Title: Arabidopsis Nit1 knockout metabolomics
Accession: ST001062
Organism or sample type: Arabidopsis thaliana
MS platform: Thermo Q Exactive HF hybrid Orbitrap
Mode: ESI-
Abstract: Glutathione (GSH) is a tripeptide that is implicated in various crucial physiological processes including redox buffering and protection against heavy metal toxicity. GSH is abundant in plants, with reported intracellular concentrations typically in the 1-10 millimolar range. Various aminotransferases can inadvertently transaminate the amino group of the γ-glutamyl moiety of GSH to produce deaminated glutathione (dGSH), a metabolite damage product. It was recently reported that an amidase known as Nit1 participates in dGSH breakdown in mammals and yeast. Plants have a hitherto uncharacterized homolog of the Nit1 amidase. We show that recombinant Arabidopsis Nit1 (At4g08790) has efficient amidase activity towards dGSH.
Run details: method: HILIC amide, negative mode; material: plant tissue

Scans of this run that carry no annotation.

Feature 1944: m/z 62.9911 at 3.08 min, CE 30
(62.9841, 9999);(62.9909, 3054)

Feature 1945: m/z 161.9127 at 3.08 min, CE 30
(61.9870, 724);(115.9195, 9999);(161.9128, 3054)

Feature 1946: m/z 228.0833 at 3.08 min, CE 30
(61.9870, 9999)

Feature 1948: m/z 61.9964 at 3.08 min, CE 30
(61.9870, 9999)

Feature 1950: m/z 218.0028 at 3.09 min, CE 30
(50.0357, 9781);(101.5450, 8281);(123.4333, 8680);(140.1768, 8524);(207.3615, 9999)

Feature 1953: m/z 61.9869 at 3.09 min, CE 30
(61.9870, 9999)

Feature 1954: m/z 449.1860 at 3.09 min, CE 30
(61.9870, 9999)

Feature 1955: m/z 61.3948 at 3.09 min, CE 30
(61.3925, 2495);(61.3963, 9999);(61.5779, 3474);(61.8537, 7621)

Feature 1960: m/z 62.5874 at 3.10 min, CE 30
(61.9869, 9999);(62.9839, 297);(62.9909, 88)

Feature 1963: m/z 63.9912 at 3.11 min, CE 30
(63.9912, 9999)

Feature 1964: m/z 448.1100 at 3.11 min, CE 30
(61.9870, 9999)

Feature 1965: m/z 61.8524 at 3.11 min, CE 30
(61.9870, 9999)

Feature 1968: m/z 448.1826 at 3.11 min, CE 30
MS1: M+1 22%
(61.9870, 9999)

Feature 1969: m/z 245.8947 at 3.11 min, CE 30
(61.9870, 9999);(153.9080, 210);(199.9013, 4162);(245.8947, 4296)

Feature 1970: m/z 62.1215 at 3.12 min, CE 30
(61.9870, 9999)

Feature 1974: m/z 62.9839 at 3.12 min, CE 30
(62.9841, 9999);(62.9909, 2988)

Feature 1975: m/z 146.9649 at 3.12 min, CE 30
(61.9870, 9999)

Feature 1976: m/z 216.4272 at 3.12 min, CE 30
(85.0281, 9169);(104.6856, 7958);(126.8532, 6879);(185.6084, 8027);(188.8943, 9999)

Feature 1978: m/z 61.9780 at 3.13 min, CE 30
(61.9870, 9999)

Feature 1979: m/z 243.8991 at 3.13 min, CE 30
(61.9870, 9999);(151.9126, 244);(197.9059, 4228);(243.8993, 3845)

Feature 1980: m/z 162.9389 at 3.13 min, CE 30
(61.9870, 9999);(116.9197, 1431)

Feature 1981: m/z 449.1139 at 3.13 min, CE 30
(61.9870, 9999)

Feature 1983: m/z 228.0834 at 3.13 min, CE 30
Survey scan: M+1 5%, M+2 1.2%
(61.9870, 9999)

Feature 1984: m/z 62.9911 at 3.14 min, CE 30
(62.9841, 9999);(62.9909, 3061)

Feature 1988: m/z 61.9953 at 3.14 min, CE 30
(61.9870, 9999)

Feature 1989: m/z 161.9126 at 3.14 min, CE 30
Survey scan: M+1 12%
(61.9870, 730);(115.9195, 9999);(161.9127, 2676)

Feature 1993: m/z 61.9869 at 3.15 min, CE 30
(61.9870, 9999)

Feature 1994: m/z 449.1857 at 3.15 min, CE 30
(61.9870, 9999);(62.9841, 200)

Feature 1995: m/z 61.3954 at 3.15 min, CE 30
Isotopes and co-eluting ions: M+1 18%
(61.3936, 9999);(61.3976, 4126);(61.5797, 1367);(61.8548, 4345)

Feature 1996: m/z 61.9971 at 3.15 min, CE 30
(61.9870, 9999)

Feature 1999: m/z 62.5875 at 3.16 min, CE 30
(61.9869, 9999);(62.9839, 300);(62.9910, 93)

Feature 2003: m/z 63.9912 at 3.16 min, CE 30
(63.9912, 9999)

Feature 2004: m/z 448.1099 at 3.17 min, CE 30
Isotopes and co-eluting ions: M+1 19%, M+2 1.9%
(61.9870, 9999)

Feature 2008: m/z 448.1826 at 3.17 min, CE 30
(61.9870, 9999)

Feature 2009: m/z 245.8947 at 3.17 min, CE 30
(61.9870, 9999);(199.9012, 3835);(245.8947, 3982)

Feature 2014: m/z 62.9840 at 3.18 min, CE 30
(62.9841, 9999);(62.9910, 3105)

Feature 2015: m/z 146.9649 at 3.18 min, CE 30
(61.9870, 9999)

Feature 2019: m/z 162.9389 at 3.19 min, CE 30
(61.9870, 9999);(116.9197, 659)

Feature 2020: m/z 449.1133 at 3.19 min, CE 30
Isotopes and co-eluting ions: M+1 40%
(61.9870, 9999)

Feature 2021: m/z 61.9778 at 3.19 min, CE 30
(61.9870, 9999)
